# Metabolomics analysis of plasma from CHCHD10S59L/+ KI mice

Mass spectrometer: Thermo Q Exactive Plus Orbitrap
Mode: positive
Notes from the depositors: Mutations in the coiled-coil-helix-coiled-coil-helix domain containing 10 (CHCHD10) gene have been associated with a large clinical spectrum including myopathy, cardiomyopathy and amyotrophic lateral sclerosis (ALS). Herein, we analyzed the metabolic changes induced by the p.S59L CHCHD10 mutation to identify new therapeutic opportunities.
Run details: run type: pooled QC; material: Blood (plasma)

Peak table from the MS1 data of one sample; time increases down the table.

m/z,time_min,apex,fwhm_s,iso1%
356.255,2.34,7.1e5,6,24
268.105,2.34,5.8e5,6,-
137.027,2.34,4.8e5,2,-
287.197,2.35,1.0e6,6,-
296.259,2.35,9.1e5,2,-
301.206,2.35,7.9e5,6,-
311.234,2.35,6.3e5,1,-
144.983,2.35,6.2e5,9,-
124.113,2.35,5.5e5,2,-
107.086,2.35,5.1e5,6,-
171.121,2.35,4.9e5,1,-
223.996,2.35,4.2e5,7,-
104.108,2.35,3.9e5,1,-
152.057,2.36,1.1e6,4,-
430.390,2.36,8.0e5,6,-
314.197,2.36,5.8e5,9,-
293.096,2.36,4.7e5,7,-
264.109,2.37,2.0e6,6,-
151.112,2.37,1.3e6,9,-
389.191,2.37,6.6e5,6,29
398.101,2.37,6.6e5,5,25
531.345,2.37,6.3e5,8,-
468.227,2.37,1.3e6,3,24
133.102,2.37,1.1e6,9,16
254.187,2.37,1.1e6,13,-
238.100,2.37,8.6e5,10,-
264.121,2.37,8.5e5,4,-
392.212,2.37,4.4e5,8,-
269.089,2.37,4.0e5,5,-
294.156,2.37,4.0e5,4,-
298.116,2.38,1.6e6,6,12
225.112,2.38,6.1e5,6,-
230.139,2.38,1.8e6,8,12
237.088,2.38,1.2e6,4,-
168.139,2.38,1.1e6,9,-
219.077,2.38,1.0e6,5,-
243.123,2.38,9.8e5,9,-
228.124,2.38,9.1e5,4,-
221.166,2.38,6.6e5,5,-
105.071,2.38,6.0e5,9,-
210.124,2.38,5.3e5,3,-
232.119,2.38,5.0e5,8,-
233.064,2.38,4.8e5,2,-
169.123,2.38,4.6e5,5,-
166.073,2.39,1.7e6,7,-
405.222,2.39,1.7e6,6,28
196.134,2.39,1.3e6,8,13
214.254,2.39,7.7e5,5,-
287.161,2.39,6.2e5,5,-
179.107,2.39,5.5e5,9,-
138.092,2.39,4.3e5,6,-
241.082,2.39,7.0e5,4,-
288.077,2.39,6.6e5,5,-
271.050,2.39,5.4e5,5,-
115.054,2.39,4.9e5,7,-
207.102,2.39,4.5e5,6,-
184.134,2.39,4.3e5,6,-
224.173,2.39,3.9e5,5,-
276.109,2.39,9.9e5,4,-
331.133,2.39,5.4e5,8,-
246.098,2.39,5.3e5,6,-
295.166,2.39,4.5e5,3,-
139.051,2.40,5.9e5,9,-
257.114,2.41,1.1e6,7,14
170.045,2.41,6.2e5,3,-
142.050,2.41,6.1e5,3,-
188.056,2.41,4.4e5,3,-
85.029,2.41,1.5e6,2,-
315.192,2.42,1.7e6,5,-
284.332,2.42,1.6e6,6,-
414.338,2.42,1.5e6,6,38
204.057,2.42,6.0e5,8,-
162.055,2.42,5.8e5,6,-
233.983,2.42,4.5e5,13,-
223.145,2.42,8.0e5,15,17
217.061,2.43,8.9e5,6,18
390.338,2.43,1.5e6,6,-
258.182,2.44,2.4e6,13,14
288.291,2.44,1.2e6,10,-
229.119,2.44,7.4e5,5,18
447.233,2.44,1.8e6,31,-
235.072,2.44,7.1e5,6,-
241.174,2.45,9.9e5,12,-
244.080,2.45,6.2e5,7,-
370.369,2.45,1.2e6,7,-
391.341,2.46,3.9e5,6,-
448.236,2.47,5.2e5,11,-
127.039,2.48,1.1e6,10,-
163.061,2.48,1.4e6,9,7
294.004,2.48,8.0e5,9,-
69.034,2.48,4.9e5,10,-
466.318,2.49,4.4e5,6,-
199.101,2.50,5.5e5,7,-
97.029,2.50,1.4e6,10,-
126.022,2.51,1.6e6,7,-
168.033,2.51,9.3e5,7,-
109.029,2.51,5.7e5,8,-
344.215,2.51,4.9e5,4,-
428.122,2.53,2.0e6,6,-
238.094,2.53,1.4e6,6,-
271.166,2.53,8.9e5,6,18
368.354,2.53,8.5e5,8,-
138.050,2.53,7.9e5,8,-
538.282,2.53,6.9e5,15,-
402.359,2.53,6.1e5,7,-
420.235,2.53,6.1e5,13,-
296.259,2.56,1.4e6,2,20
280.264,2.56,7.4e5,2,-
449.150,2.56,5.1e5,9,-
146.981,2.56,4.8e5,2,-
210.161,2.56,4.2e5,1,-
188.129,2.56,1.6e6,1,-
142.123,2.56,1.3e6,2,-
144.983,2.56,1.1e6,2,-
311.234,2.56,9.0e5,1,-
124.113,2.56,7.7e5,3,-
152.107,2.56,6.0e5,5,-
153.091,2.56,5.8e5,6,-
341.245,2.56,4.2e5,2,-
104.108,2.56,3.9e5,1,-
187.145,2.57,1.2e6,8,11
220.082,2.57,5.5e5,8,-
466.177,2.57,4.6e5,9,-
391.206,2.57,5.2e5,8,-
181.053,2.57,8.4e5,6,-
212.140,2.57,7.3e5,9,-
200.056,2.57,7.0e5,4,-
213.124,2.57,5.7e5,9,-
217.083,2.58,1.9e6,5,-
230.151,2.58,1.7e6,9,-
103.051,2.58,8.4e5,5,-
186.149,2.58,1.6e6,10,14
130.050,2.58,7.4e5,6,-
312.131,2.58,4.1e5,8,-
235.093,2.59,6.2e5,6,-
257.187,2.59,6.0e5,5,-
366.338,2.59,2.8e6,6,27
136.062,2.59,2.8e6,6,8
271.093,2.59,1.3e6,3,12
206.045,2.59,6.7e5,15,-
279.084,2.59,5.2e5,9,-
228.135,2.60,1.2e6,5,-
278.107,2.60,8.7e5,5,-
186.222,2.60,6.7e5,7,15
112.051,2.61,2.5e6,6,5
300.145,2.61,8.4e5,6,-
212.067,2.61,4.6e5,3,-
169.076,2.61,6.6e5,19,-
428.220,2.61,6.2e5,7,-
242.086,2.61,4.0e5,2,-
137.096,2.62,5.4e5,11,-
139.076,2.62,4.4e5,9,-
256.092,2.62,1.5e6,13,15
343.341,2.62,5.2e5,6,-
255.098,2.63,7.1e5,14,-
238.165,2.63,5.3e5,12,-
163.087,2.63,4.9e5,13,-
342.338,2.64,2.3e6,7,-
375.175,2.64,9.2e5,25,-
383.266,2.64,4.7e5,12,-
395.256,2.64,8.5e5,7,-
228.124,2.65,1.2e6,9,-
83.061,2.66,1.3e6,34,-
345.232,2.66,5.7e5,10,-
156.102,2.67,1.2e6,9,-
138.055,2.67,8.9e5,11,-
311.234,2.67,6.9e5,2,-
186.077,2.67,6.1e5,15,-
339.229,2.67,5.3e5,14,-
125.097,2.67,5.0e5,12,-
335.160,2.67,1.5e6,24,-
327.202,2.68,1.5e6,10,-
216.124,2.68,2.1e6,9,12
253.101,2.68,6.1e5,9,-
204.087,2.69,1.5e6,16,-
130.159,2.69,1.1e6,21,-
237.106,2.74,1.0e6,22,-
536.326,2.76,4.0e5,16,-
627.537,2.77,2.7e6,7,42
561.359,2.77,1.7e6,13,31
435.396,2.77,1.2e6,9,32
226.155,2.77,9.4e5,11,-
231.135,2.78,4.3e5,4,-
535.332,2.78,1.2e6,17,-
301.177,2.78,7.3e5,7,16
518.307,2.78,5.3e5,9,-
311.234,2.79,4.8e5,2,-
535.323,2.79,8.8e5,16,-
223.093,2.79,1.5e6,9,-
326.253,2.80,5.0e5,3,-
209.103,2.81,6.2e5,4,-
695.381,2.81,6.9e5,9,44
387.175,2.83,1.0e6,32,-
414.338,2.83,5.4e5,16,36
244.166,2.83,5.1e5,12,-
225.050,2.85,1.1e6,14,-
427.118,2.85,1.1e6,8,-
222.098,2.85,4.2e5,18,-
181.042,2.85,4.2e5,11,-
256.074,2.85,6.3e5,10,-
599.505,2.85,5.1e5,7,-
224.056,2.85,4.6e5,13,-
325.249,2.87,2.1e6,5,-
296.259,2.87,9.4e5,6,-
358.198,2.88,4.2e5,7,-
211.070,2.88,4.1e5,6,-
226.100,2.88,6.9e5,6,-
209.073,2.89,1.0e6,6,19
409.380,2.89,4.2e5,5,30
174.055,2.89,3.9e5,8,-
112.051,2.90,2.6e6,6,5
74.097,2.90,1.0e6,8,-
165.103,2.90,8.2e5,5,-
144.983,2.90,5.1e5,8,-
330.203,2.90,5.0e5,3,-
258.109,2.90,5.7e5,8,-
281.150,2.91,5.7e5,5,-
166.073,2.91,2.7e6,8,-
138.995,2.91,8.2e5,14,-
207.039,2.92,1.2e6,16,-
115.054,2.92,9.1e5,2,-
150.128,2.92,6.2e5,16,-
402.359,2.92,5.4e5,9,-
224.066,2.93,8.0e5,9,-
238.193,2.93,5.1e5,3,-
117.070,2.93,5.7e5,9,-
127.073,2.93,4.7e5,6,-
118.087,2.94,2.9e6,1,-
61.041,2.94,2.4e6,2,-
142.078,2.94,7.9e5,9,-
124.087,2.94,5.4e5,19,-
275.161,2.94,1.5e6,4,-
179.044,2.94,1.3e6,10,-
153.028,2.94,9.7e5,12,-
222.069,2.95,2.3e6,13,-
61.041,2.95,2.1e6,1,-
562.306,2.95,7.3e5,20,-
116.062,2.95,6.7e5,3,-
445.217,2.95,5.0e5,5,-
544.322,2.95,4.9e5,4,-
238.005,2.96,1.6e6,4,18
242.086,2.96,7.2e5,1,-
151.031,2.96,2.9e6,14,-
415.170,2.96,1.5e6,9,-
239.065,2.96,6.6e5,5,-
178.050,2.96,6.6e5,8,-
407.201,2.96,1.2e6,13,-
165.028,2.96,9.5e5,14,-
128.062,2.96,8.4e5,5,-
223.989,2.96,5.8e5,5,-
335.180,2.96,4.2e5,2,-
258.116,2.96,4.1e5,9,-
228.269,2.97,1.1e6,22,-
367.341,2.97,5.8e5,12,-
336.147,2.97,4.3e5,5,-
238.196,2.97,2.2e6,5,-
217.119,2.97,8.7e5,5,-
603.536,2.97,8.3e5,6,53
240.194,2.97,8.3e5,4,-
270.182,2.97,5.5e5,5,-
237.811,2.97,5.0e5,3,-
141.070,2.97,4.6e5,9,-
343.341,2.98,5.9e5,7,-
83.061,2.98,1.5e6,15,-
412.145,2.98,5.9e5,11,-
284.161,2.99,8.5e5,4,-
111.045,2.99,5.5e5,5,-
223.072,2.99,4.8e5,6,-
189.047,2.99,1.9e6,17,-
190.050,2.99,1.5e6,10,-
115.054,2.99,1.4e6,4,-
364.122,2.99,1.0e6,16,-
129.070,2.99,6.1e5,8,-
142.123,2.99,5.5e5,2,-
238.389,2.99,4.7e5,5,-
163.031,3.00,2.3e6,18,16
152.026,3.00,1.8e6,18,-
59.774,3.00,4.4e5,5,-
343.144,3.00,1.3e6,6,-
391.206,3.00,6.4e5,12,-
137.015,3.00,4.4e5,10,-
280.264,3.00,4.1e5,3,-
132.102,3.00,2.1e6,145,-
106.087,3.00,2.0e6,11,-
371.229,3.00,7.5e5,9,-
343.341,3.00,5.3e5,2,-
167.007,3.01,6.8e5,2,-
152.034,3.01,4.0e5,6,-
61.041,3.01,2.2e6,2,-
165.047,3.01,1.1e6,16,-
215.085,3.01,4.4e5,7,-
166.042,3.02,2.0e6,18,-
116.062,3.02,1.1e6,4,-
128.062,3.02,7.9e5,2,-
549.417,3.02,6.6e5,1,-
414.132,3.02,4.4e5,6,-
477.243,3.02,9.5e5,2,-
188.056,3.02,4.6e5,3,-
238.003,3.03,2.2e6,6,-
115.054,3.03,1.6e6,3,-
141.010,3.03,7.6e5,10,-
128.016,3.04,1.0e6,18,-
168.039,3.04,7.2e5,13,-
239.999,3.04,7.0e5,7,-
254.095,3.04,4.4e5,7,-
274.188,3.04,2.0e6,12,-
335.143,3.04,1.9e6,21,-
389.154,3.04,5.5e5,8,-
237.810,3.04,4.7e5,6,-
116.062,3.04,9.6e5,4,-
279.117,3.04,8.9e5,21,-
61.041,3.05,2.1e6,3,-
331.187,3.05,4.7e5,13,-
86.061,3.05,1.0e6,3,-
156.102,3.06,7.4e5,7,-
207.106,3.06,5.5e5,10,-
210.058,3.06,1.6e6,18,-
180.102,3.07,4.0e5,8,-
149.024,3.07,5.8e5,38,-
238.579,3.07,4.0e5,17,-
238.196,3.08,2.3e6,7,15
197.129,3.08,1.3e6,13,-
237.999,3.08,9.7e5,1,-
575.505,3.08,6.6e5,5,-
223.090,3.08,6.3e5,14,-
373.159,3.08,4.3e5,2,-
242.085,3.08,4.2e5,2,-
67.055,3.08,5.4e5,5,-
119.086,3.08,4.1e5,13,-
142.123,3.08,4.1e5,3,-
202.108,3.09,1.6e6,9,-
321.144,3.09,1.1e6,11,-
353.208,3.09,4.4e5,6,-
336.147,3.09,4.3e5,4,-
430.189,3.09,4.3e5,9,-
361.159,3.10,8.6e5,8,-
307.139,3.10,5.4e5,10,-
242.085,3.10,4.2e5,2,-
150.059,3.10,1.0e6,3,-
213.160,3.10,8.5e5,4,-
137.096,3.10,8.2e5,6,-
151.116,3.10,8.0e5,8,-
191.044,3.10,6.8e5,15,-
429.186,3.11,1.5e6,15,-
84.045,3.11,8.5e5,3,-
116.062,3.11,7.8e5,2,-
348.147,3.11,6.5e5,7,-
234.098,3.11,4.3e5,11,-
115.054,3.12,1.3e6,8,-
211.047,3.12,6.7e5,4,-
297.174,3.12,6.5e5,5,-
153.070,3.12,5.0e5,7,-
237.810,3.12,4.2e5,3,-
239.006,3.12,4.2e5,7,-
99.000,3.12,4.4e5,1,-
221.093,3.13,1.9e6,18,-
86.061,3.13,1.8e6,8,-
237.092,3.13,5.1e5,8,-
180.066,3.13,1.7e6,18,-
242.139,3.13,6.5e5,10,-
238.390,3.13,4.5e5,9,-
312.144,3.14,8.8e5,8,-
214.119,3.14,5.9e5,5,-
180.102,3.14,4.4e5,4,-
61.041,3.15,2.1e6,2,-
165.010,3.15,1.7e6,17,-
347.143,3.15,2.9e6,20,-
312.120,3.15,8.9e5,5,-
239.999,3.15,8.1e5,6,-
321.154,3.15,4.2e5,5,-
160.061,3.15,4.2e5,4,-
331.148,3.15,3.9e5,12,-
150.059,3.16,1.0e6,4,-
192.069,3.16,5.5e5,50,-
59.774,3.16,4.0e5,12,-
283.283,3.16,4.7e5,6,-
237.810,3.16,4.5e5,3,-
204.087,3.17,4.2e5,7,-
61.041,3.17,2.2e6,2,-
83.061,3.17,1.5e6,4,-
182.063,3.17,5.7e5,10,-
307.129,3.17,1.1e6,17,-
194.118,3.17,7.7e5,44,-
67.055,3.17,5.2e5,2,-
432.269,3.18,1.0e6,9,31
405.186,3.18,9.2e5,16,-
123.100,3.19,4.6e5,8,-
391.285,3.19,5.5e5,5,-
238.198,3.20,1.9e6,6,16
363.175,3.20,8.0e5,10,-
165.047,3.20,8.0e5,2,-
118.087,3.20,3.1e6,18,-
309.255,3.20,5.9e5,18,-
195.123,3.20,5.4e5,2,-
61.041,3.21,2.2e6,32,-
231.134,3.21,1.5e6,6,-
254.095,3.21,5.7e5,10,-
238.002,3.21,1.2e6,4,-
304.121,3.22,8.5e5,13,-
344.183,3.22,6.1e5,7,-
